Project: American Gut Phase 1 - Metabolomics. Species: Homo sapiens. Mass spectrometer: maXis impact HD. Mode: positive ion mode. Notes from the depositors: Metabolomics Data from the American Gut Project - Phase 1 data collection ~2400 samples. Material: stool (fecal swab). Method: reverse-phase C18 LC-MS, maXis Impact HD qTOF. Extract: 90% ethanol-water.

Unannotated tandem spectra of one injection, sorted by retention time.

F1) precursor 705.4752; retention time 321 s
Product m/z = 195.1391 215.1815 243.2121 247.1701 261.1884 339.2671 355.2623 356.2653 357.2794 358.2816 359.2847 373.2751 375.2896
Int. = 4 5 4 5 3 10 6 3 100 26 4 7 9

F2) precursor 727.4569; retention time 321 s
Product m/z = 323.2585 357.2801 358.2806 359.2988 375.2882 410.3251 413.2656 414.2731 415.2823 416.2875 417.2883 433.2914 434.2987 725.3345
Int. = 6 11 7 3 4 4 24 5 100 22 5 18 5 12

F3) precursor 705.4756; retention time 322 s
Product m/z = 195.1380 215.1800 243.2108 247.1708 337.2527 339.2670 355.2647 356.2681 357.2788 358.2816 359.2820 373.2746 374.2782 375.2900
Int. = 3 4 3 4 8 5 20 5 100 30 4 24 6 8

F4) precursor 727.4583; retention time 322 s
Product m/z = 89.0580 323.2569 357.2820 358.2838 359.2885 412.3527 413.2670 414.2733 415.2840 416.2863 433.2934 434.2954 665.3162 693.4814 725.3344
Int. = 5 16 14 11 3 3 51 25 100 29 18 6 4 4 18

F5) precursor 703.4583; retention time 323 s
Product m/z = 135.1152 147.1174 159.1184 173.1328 209.1551 215.1796 247.1729 281.1912 337.2549 338.2556 339.2710 355.2635 356.2702 357.2790 358.2841 373.2729 374.2746 375.2845
Int. = 7 5 5 4 4 5 6 5 26 6 6 53 12 100 21 47 14 8

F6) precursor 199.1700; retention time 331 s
Product m/z = 85.1039 88.0752 95.0904 128.0633 199.1712
Int. = 5 5 5 4 100

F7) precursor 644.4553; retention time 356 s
Product m/z = 89.0610 133.0835 177.1127 203.1407 213.1858 214.1880 215.1876 227.1977 281.2472 298.2542 581.2999 582.3065 627.4344 641.3132 641.4575 642.3171 642.4330 644.4587
Int. = 24 19 12 7 100 22 6 6 10 9 12 8 9 49 8 21 6 47

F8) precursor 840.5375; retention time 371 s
Product m/z = 89.0603 133.0857 177.1135 227.2015 228.2042 229.2089 639.3557 836.5828 837.5078 837.5848 838.0042 838.5051 840.5379
Int. = 2 4 1 10 7 2 2 6 5 3 4 3 100

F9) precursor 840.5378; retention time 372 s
Product m/z = 89.0601 133.0849 177.1130 227.2008 228.2050 229.2065 639.3552 836.5861 837.5871 838.0104 840.5376
Int. = 2 2 1 9 8 3 2 8 3 1 100

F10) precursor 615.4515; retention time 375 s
Product m/z = 89.0598 133.0863 227.2014 228.2050 597.4217 598.4249 615.4514
Int. = 4 5 100 15 11 4 13

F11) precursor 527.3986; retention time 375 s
Product m/z = 227.2016 228.2051 509.3692 510.3722 527.3984
Int. = 100 15 13 4 4

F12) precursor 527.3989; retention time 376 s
Product m/z = 227.2015 228.2048 509.3694 510.3728 527.3987
Int. = 100 15 13 4 4

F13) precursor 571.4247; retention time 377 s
Product m/z = 89.0598 133.0867 227.2014 228.2046 553.3956 554.3986 571.4253
Int. = 4 4 100 15 16 5 10

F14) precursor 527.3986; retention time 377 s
Product m/z = 227.2014 228.2045 509.3692 510.3731 527.3994
Int. = 100 15 15 4 5

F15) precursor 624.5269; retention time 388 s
Product m/z = 323.2560 324.2594 540.0035 622.0286
Int. = 100 20 4 45

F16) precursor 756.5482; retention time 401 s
Product m/z = 89.0589 133.0833 145.1019 177.1175 199.1317 227.2062 307.2638 325.2738 326.2753 453.2986 513.3221 573.3459 633.3576 693.3802 694.3873 753.4024 754.4097 756.5436
Int. = 13 9 8 8 8 6 16 35 7 7 9 11 17 27 7 100 50 65

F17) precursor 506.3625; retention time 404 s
Product m/z = 89.0595 133.0879 177.1142 211.2057 221.1388 253.2164 255.2323 256.2370 257.2438 447.2742 497.8547
Int. = 9 10 5 6 3 3 100 19 4 4 4

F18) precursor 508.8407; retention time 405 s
Product m/z = 89.0598 133.0857 177.1124 211.2051 227.2014 255.2325 256.2353 500.3322 507.2906 508.8464
Int. = 11 10 3 3 8 100 20 3 6 5

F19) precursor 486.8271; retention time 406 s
Product m/z = 89.0602 95.0842 133.0873 177.1118 211.2046 255.2327 256.2369 257.2396 413.2907 478.3144 478.8166 485.3110
Int. = 13 4 9 4 4 100 19 3 3 4 3 5

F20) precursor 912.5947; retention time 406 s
Product m/z = 133.0866 255.2324 256.2370 257.2389 683.3839 849.4237 908.6416 909.4455 909.6493 910.4442 912.5966
Int. = 3 15 9 3 2 2 10 5 4 2 100

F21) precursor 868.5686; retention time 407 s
Product m/z = 89.0603 255.2321 256.2352 257.2379 639.3583 864.6176 865.6223 868.5693
Int. = 2 12 11 4 2 7 4 100

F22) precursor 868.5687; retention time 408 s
Product m/z = 133.0855 255.2328 256.2370 257.2390 639.3544 864.6138 865.6181 868.5690
Int. = 1 12 9 4 2 7 4 100

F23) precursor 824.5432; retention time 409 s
Product m/z = 255.2334 256.2362 257.2385 595.3314 820.5886 821.5903 824.5433
Int. = 8 7 3 2 6 3 100

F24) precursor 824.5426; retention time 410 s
Product m/z = 133.0857 255.2321 256.2363 257.2381 595.3286 820.5898 821.5895 824.5433
Int. = 1 9 7 3 3 5 3 100

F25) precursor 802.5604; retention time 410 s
Product m/z = 89.0599 133.0859 177.1117 255.2327 256.2362 802.5596
Int. = 6 8 4 100 17 6

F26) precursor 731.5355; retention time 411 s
Product m/z = 89.0598 133.0863 255.2328 256.2362 713.5048 714.5084 731.5350
Int. = 4 6 100 17 10 4 27

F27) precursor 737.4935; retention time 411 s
Product m/z = 735.4867 737.4935
Int. = 100 10

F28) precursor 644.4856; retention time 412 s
Product m/z = 89.0599 133.0861 255.2327 256.2364 625.4521 626.4562 642.4794 644.4855
Int. = 5 5 100 18 10 4 38 3

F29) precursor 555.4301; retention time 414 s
Product m/z = 255.2326 256.2365 537.4005 538.4043 555.4293
Int. = 100 17 14 4 6

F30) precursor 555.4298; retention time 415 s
Product m/z = 255.2327 256.2362 537.3999 538.4041 555.4299
Int. = 100 17 13 4 6

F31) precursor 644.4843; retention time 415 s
Product m/z = 89.0596 133.0860 255.2328 256.2363 625.4527 626.4565 642.4789 644.4846
Int. = 4 5 100 19 10 4 38 3

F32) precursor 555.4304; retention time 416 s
Product m/z = 255.2329 256.2363 537.4003 538.4036 555.4288
Int. = 100 18 14 5 6

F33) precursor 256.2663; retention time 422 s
Product m/z = 83.0875 88.0729 95.0844 97.1040 102.0971 107.0799 111.1083 116.1079 130.1206 144.1407 153.0923 186.1872 211.2126 211.2389 214.2512 215.2484 237.1541 256.2640
Int. = 1 2 1 1 1 1 1 1 1 1 1 1 1 1 1 1 1 100

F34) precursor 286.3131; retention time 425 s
Product m/z = 97.1029 107.0785 113.1312 175.1479 199.1329 199.2186 231.1734 235.2432 269.1499 286.3119
Int. = 4 3 3 4 25 2 3 4 3 100

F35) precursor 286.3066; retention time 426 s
Product m/z = 84.0778 99.1201 107.0865 156.9758 176.9575 199.1328 200.1348 209.0384 217.2272 250.0998 268.2956 276.7118
Int. = 17 48 33 31 19 100 28 22 52 25 25 28

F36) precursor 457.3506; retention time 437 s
Product m/z = 89.0543 95.0868 120.0831 123.1125 137.1397 147.1176 165.0922 171.0192 173.0969 205.1224 217.1227 307.2624 308.2670 413.3470 441.3293 455.2997 455.3349 457.3499
Int. = 2 2 3 3 2 3 6 2 3 2 2 25 3 2 4 2 2 100

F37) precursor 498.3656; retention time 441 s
Product m/z = 81.0685 85.1020 89.0598 109.1035 133.0849 177.1112 188.1057 239.2382 261.2572 283.2639 284.2684 479.3922 492.3315 495.3369
Int. = 3 3 9 5 11 8 4 7 3 100 18 3 4 3

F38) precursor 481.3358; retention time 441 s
Product m/z = 87.0429 89.0590 133.0867 177.1126 221.1400 283.2641 284.2680 479.3377
Int. = 4 19 23 11 6 100 25 7

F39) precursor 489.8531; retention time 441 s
Product m/z = 89.0604 95.0849 133.0873 171.1394 177.1108 221.1355 239.2367 283.2639 284.2675 285.2697 488.3025
Int. = 12 3 13 5 6 3 7 100 20 4 7

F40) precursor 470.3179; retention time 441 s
Product m/z = 81.0710 85.1027 121.0999 131.0718 133.0886 137.1339 188.1068 205.0954 239.2372 283.2642 284.2688 285.2643 463.2503 470.3160
Int. = 4 3 4 3 12 5 8 5 5 100 31 4 3 16

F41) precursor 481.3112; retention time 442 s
Product m/z = 89.0596 133.0858 177.1120 221.1397 239.2380 283.2635 284.2677 479.3320 481.3067
Int. = 18 19 11 5 4 100 20 8 74

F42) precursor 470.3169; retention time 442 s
Product m/z = 83.0858 85.1014 89.0610 95.0862 133.0868 146.0614 159.0936 166.0906 177.1104 188.0702 205.0966 239.2333 283.2636 284.2681 470.3163
Int. = 4 4 12 4 12 5 5 4 4 6 5 5 100 20 12

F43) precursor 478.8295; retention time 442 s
Product m/z = 85.1004 87.0433 89.0599 133.0855 177.1143 239.2373 240.2412 283.2633 284.2678
Int. = 4 3 14 18 7 8 3 100 22

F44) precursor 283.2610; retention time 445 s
Product m/z = 79.0577 85.1002 88.0731 97.1021 111.1172 119.0898 123.1196 129.0961 133.0983 135.1221 142.0807 176.1560 181.1881 190.1840 232.2224 246.2305 259.9039 269.0504
Int. = 61 98 51 74 72 60 51 68 46 56 49 72 56 54 58 100 84 56

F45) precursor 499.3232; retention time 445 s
Product m/z = 105.0738 107.0754 121.0994 129.0596 150.0086 166.0980 171.1451 177.1142 188.1147 191.1834 199.1667 261.2617 283.2726 321.2816 381.3014 441.3250 497.3383 499.3245
Int. = 3 3 5 3 4 4 5 6 3 5 3 11 3 4 4 3 8 100

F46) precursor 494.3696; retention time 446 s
Product m/z = 89.0618 102.0683 117.0576 161.1399 190.1687 205.1476 211.2031 255.2325 256.2336 274.2141 283.2667 309.2745 310.2867 313.2517 400.2779 439.7563 477.3507 494.3742
Int. = 12 8 12 9 8 9 8 100 22 13 25 8 8 7 8 7 9 16

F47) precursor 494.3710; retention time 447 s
Product m/z = 80.0554 88.0477 89.0586 121.0908 124.0785 133.0846 155.1014 177.1121 201.1719 255.2318 256.2373 283.2671 284.2691 309.2794 310.2801 341.1891 397.2443 400.2694
Int. = 16 7 35 7 10 19 6 13 11 100 13 13 9 78 18 6 10 6

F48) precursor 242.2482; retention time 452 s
Product m/z = 84.0793 98.0973 121.0651 133.0840 224.2379 226.1819 242.2457
Int. = 6 8 9 8 5 6 100

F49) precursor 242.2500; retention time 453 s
Product m/z = 84.0802 139.1105 242.2489
Int. = 14 10 100

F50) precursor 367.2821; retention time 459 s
Product m/z = 83.0855 86.0953 95.0874 119.0892 130.0633 133.9803 148.1180 159.0789 229.0611 230.0174 263.1264 279.1098 324.3299 333.3256 349.2677 351.3268 365.3576 367.2828
Int. = 7 13 7 14 6 6 6 7 7 5 13 6 6 8 6 7 6 100

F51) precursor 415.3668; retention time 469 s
Product m/z = 95.0886 111.1150 121.0996 123.1170 151.0755 152.0787 161.1326 177.0946 191.1068 213.1734 233.1535 235.2495 273.2201 285.2523 309.2787 310.2848 395.3214 415.3634
Int. = 8 9 5 5 100 12 9 11 12 5 6 5 8 5 49 8 6 9

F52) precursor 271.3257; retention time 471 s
Product m/z = 113.1324 163.1512 255.2082
Int. = 61 100 79

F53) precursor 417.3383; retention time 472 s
Product m/z = 136.0828 147.0756 147.1139 151.0731 161.1323 173.1340 191.1174 199.1324 199.1730 255.2138 273.2225 274.2205 275.1439 296.0844 310.2766 415.3071 415.3610 417.3411
Int. = 7 8 18 19 22 12 10 8 7 37 100 15 9 9 15 9 8 52

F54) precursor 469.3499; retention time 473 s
Product m/z = 104.0687 109.1040 171.0385 171.1404 174.1214 193.1970 219.2028 227.1993 289.2842 290.2953 344.2951 406.3066 407.3731 421.3600 466.3188 466.5344 467.3174 469.3506
Int. = 4 5 4 8 4 4 5 4 5 6 4 6 4 4 8 9 7 100

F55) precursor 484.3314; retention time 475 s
Product m/z = 83.0834 89.0598 133.0839 134.0935 151.1493 166.0956 171.1375 221.1365 267.2676 311.2952 312.2962 313.2877 333.1922 351.1977 377.2174 481.2673 481.3210
Int. = 4 8 14 3 4 7 4 4 6 100 30 4 4 4 4 3 5

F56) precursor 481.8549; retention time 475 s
Product m/z = 85.1010 89.0603 95.0840 97.1018 133.0871 144.0777 171.1369 227.1971 239.1507 267.2744 311.2957 312.2979 313.3028 463.4026 464.3982 480.2932
Int. = 3 16 5 4 4 6 6 7 9 5 100 34 5 14 8 5

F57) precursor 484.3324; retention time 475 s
Product m/z = 87.0454 89.0589 95.0880 123.1171 133.0882 177.1109 188.1070 267.2731 311.2948 312.2983 481.3512
Int. = 4 5 4 5 7 5 3 4 100 17 4

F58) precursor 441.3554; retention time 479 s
Product m/z = 95.0870 101.0947 107.0892 137.0976 165.0929 175.1384 177.1155 217.2033 221.1363 267.2756 273.2637 311.3031 312.3005 321.7464 353.3394 425.3456 438.4945 441.3546
Int. = 9 5 5 4 6 5 4 5 4 5 4 10 8 5 7 5 5 100

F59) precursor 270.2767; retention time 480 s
Product m/z = 102.0894 119.0874 174.1531 268.2824
Int. = 51 63 100 37

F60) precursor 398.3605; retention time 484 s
Product m/z = 83.9569 85.1031 86.0961 87.1028 117.0617 132.1015 133.1082 149.1362 151.0930 176.1464 256.1627 311.2985 329.2836 332.0969 352.3593 353.3830 379.3396 380.3571
Int. = 5 6 77 6 7 100 7 7 7 6 7 11 7 7 11 10 7 8

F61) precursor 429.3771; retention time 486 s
Product m/z = 85.1040 89.0602 165.0936 166.0903 175.1449 180.1075 193.1564 233.0390 239.1779 311.2425 311.2963 312.2968 323.3029 367.3577 409.2654 409.3505 427.3454 429.3774
Int. = 9 14 100 16 11 13 11 11 9 11 67 8 14 9 8 12 8 33

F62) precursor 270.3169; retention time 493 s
Product m/z = 85.0835 85.1009 124.0830 175.1441 182.2014 192.1693 198.1343 251.1942 261.0136 270.3177
Int. = 3 5 3 4 5 5 3 3 4 100

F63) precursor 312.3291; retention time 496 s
Product m/z = 87.0427 95.0764 112.1155 121.1013 130.0823 145.0995 268.0997 270.3097 272.2789 309.3363 312.3283
Int. = 4 3 2 3 5 3 3 3 3 5 100

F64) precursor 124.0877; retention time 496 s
Product m/z = 102.9475 124.0868
Int. = 5 100

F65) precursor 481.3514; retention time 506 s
Product m/z = 87.0391 95.0874 147.1041 153.0513 163.0979 177.1692 178.0576 188.1007 227.2061 243.2127 266.2821 372.1814 375.2899 399.2577 461.3997 469.3393 479.3998 481.3544
Int. = 4 4 4 5 5 4 4 5 4 5 5 4 4 4 8 5 8 100

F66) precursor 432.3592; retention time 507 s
Product m/z = 98.9822 135.0786 151.0773 164.0855 177.1132 177.1669 189.0934 190.0997 191.1053 213.0097 228.9989 267.1778 283.2685 325.3159 414.3483 415.3631 430.3904 432.3635
Int. = 14 12 19 32 12 8 11 16 100 17 7 7 9 23 15 11 13 73

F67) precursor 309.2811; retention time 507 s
Product m/z = 114.0940 147.1173 155.0880 165.1655 204.8890 224.0764 231.1642 246.2277 263.2374 264.2069 279.1245 292.3007 309.2840
Int. = 70 57 53 64 49 40 66 47 34 74 81 57 100

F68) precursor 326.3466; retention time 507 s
Product m/z = 84.0790 284.2963 285.2987 326.3432
Int. = 5 100 13 25

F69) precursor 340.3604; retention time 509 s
Product m/z = 86.0588 111.0910 131.0844 156.0898 161.1345 163.1493 171.1090 196.0971 200.1409 200.1975 237.2254 254.2870 256.2408 273.0431 284.2686 297.3409 338.3444 340.3557
Int. = 7 5 5 7 10 9 6 8 5 7 6 9 6 7 8 7 30 100

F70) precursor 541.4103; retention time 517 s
Product m/z = 75.0505 109.1022 123.1213 142.0250 177.0882 199.1324 203.1897 227.2087 283.2680 300.3143 311.2933 358.2878 373.2571 397.3344 524.4927 538.5370 539.5400 541.4098
Int. = 3 4 4 5 3 3 3 3 4 3 4 3 3 3 4 10 3 100

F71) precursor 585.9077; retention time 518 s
Product m/z = 89.0573 115.1127 133.0887 135.1157 163.1497 165.1678 177.1134 183.1751 199.1374 199.1748 227.2003 228.2061 255.2295 347.3280 558.0198 582.9153 583.9342 585.9013
Int. = 5 4 4 4 4 4 6 4 6 5 100 11 7 4 5 4 6 18

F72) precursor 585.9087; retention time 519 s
Product m/z = 89.0600 95.0875 183.1754 227.1546 227.2011 228.2079 255.2384 283.2655 295.7705 310.2791 311.2972 345.3542 509.3822 558.0019 564.5250 569.4728 582.4047 583.4536
Int. = 5 5 4 4 100 12 5 4 3 4 7 7 3 4 5 4 4 6

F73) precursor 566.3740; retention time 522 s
Product m/z = 81.0679 89.0594 117.0868 199.1711 211.2139 227.2000 228.2013 255.2288 256.2365 270.2808 282.2809 283.1710 283.2681 311.3072 312.2942 563.9006 564.3979 566.3720
Int. = 4 3 5 4 5 64 7 4 3 4 7 3 6 4 4 18 15 100

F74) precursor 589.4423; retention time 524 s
Product m/z = 115.1106 117.0924 171.1387 173.1526 175.1336 199.1696 200.1738 227.2015 228.2059 255.2339
Int. = 4 10 16 3 5 84 7 100 11 17
